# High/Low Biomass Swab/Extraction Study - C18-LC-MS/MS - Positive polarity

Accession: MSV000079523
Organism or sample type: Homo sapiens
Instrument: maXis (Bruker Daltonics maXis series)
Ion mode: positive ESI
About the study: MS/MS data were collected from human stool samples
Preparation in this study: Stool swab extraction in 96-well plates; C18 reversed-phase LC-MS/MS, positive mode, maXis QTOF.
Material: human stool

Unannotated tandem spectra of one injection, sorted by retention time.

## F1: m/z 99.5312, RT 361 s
strong (>30%): 79.0162 88.0229 97.0273
medium (5-30%): 97.9491

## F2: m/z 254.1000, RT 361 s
strong (>30%): 87.0424 95.0838 111.1169 124.8304 157.0255 163.0719 163.1455 171.1415 172.0973 173.0978 176.0398 177.1072 186.1117 195.0811 211.1382 212.0087 213.1101 215.0621 237.1210 246.0389 249.0952 254.1000

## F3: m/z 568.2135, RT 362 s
strong (>30%): 133.0906 172.1040 337.1032 338.1021 508.1215
medium (5-30%): 130.0892 175.0967 251.1276 252.1324 254.1015 285.0627 320.1772 329.1797 337.1707 365.1412 366.1399 369.1565 395.9768 475.7369 484.0512 513.2029 552.3177

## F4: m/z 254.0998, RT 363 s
strong (>30%): 87.0473 105.0346 172.0959 254.0993
medium (5-30%): 82.0250 97.0676 112.0789 139.1116 153.1261 155.1452 159.0801 163.0745 173.1004 173.9516 178.9934 185.1068 195.1034 209.0662 219.2076 230.9528 237.1424 239.1459

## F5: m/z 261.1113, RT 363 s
strong (>30%): 261.1143
medium (5-30%): 87.0432 98.9909 123.0442 138.1355 143.9961 153.1236 172.1209 183.0890 184.1027 187.0568 189.0690 204.1225 213.0521 216.1072 217.0786 219.0163 219.1075 236.1729 245.1229 246.1356 251.0602

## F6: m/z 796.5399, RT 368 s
strong (>30%): 277.2161 796.5412
medium (5-30%): 95.0469 107.0862 131.0730 133.0844 159.1227 175.0967 211.1382 233.1912 234.1908 337.1123 347.1997 365.1230 388.0528 394.6644 437.9706 577.8756 583.5530 635.3175 647.7102 706.6196

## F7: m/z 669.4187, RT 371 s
strong (>30%): 669.4181
medium (5-30%): 233.1183 243.1132 259.1257 262.9515 267.0586 314.9691 325.1845 326.3364 331.1711 337.1062 341.2647 354.0686 411.2142 418.1617 429.1161 486.6752 507.8887 509.1935 610.2579 627.0762 666.4758

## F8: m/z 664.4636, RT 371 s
strong (>30%): 165.1145 221.1341 233.1969 277.2224 283.1828 297.1966 412.7961 664.4662
medium (5-30%): 97.0990 133.0792 133.1021 157.0928 177.1140 178.1168 236.0783 333.1670 348.3011 381.1363 391.0196 619.1652 647.3817 648.4495

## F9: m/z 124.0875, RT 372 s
strong (>30%): 124.0869
medium (5-30%): 109.0415

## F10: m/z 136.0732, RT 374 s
strong (>30%): 136.0743
medium (5-30%): 94.0667 97.9885 104.0324 129.0211 133.0608

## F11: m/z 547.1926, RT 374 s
strong (>30%): 337.1039
medium (5-30%): 105.0387 136.0775 160.9916 231.1613 233.0826 234.0826 271.0861 327.1807 337.1670 338.1067 339.1056 351.1787 358.9522 359.0313 393.0349 416.1351 420.1356 427.1207 455.1239 463.0302 518.9977

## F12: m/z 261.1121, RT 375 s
strong (>30%): 85.0973 113.0578 127.1088 143.0863 143.9969 167.0697 171.9984 173.0482 175.0916 178.8846 184.1016 185.0988 200.1174 215.0594 217.0612 219.0224 219.1106 221.0750 244.1125 245.0951 251.0510 251.0825
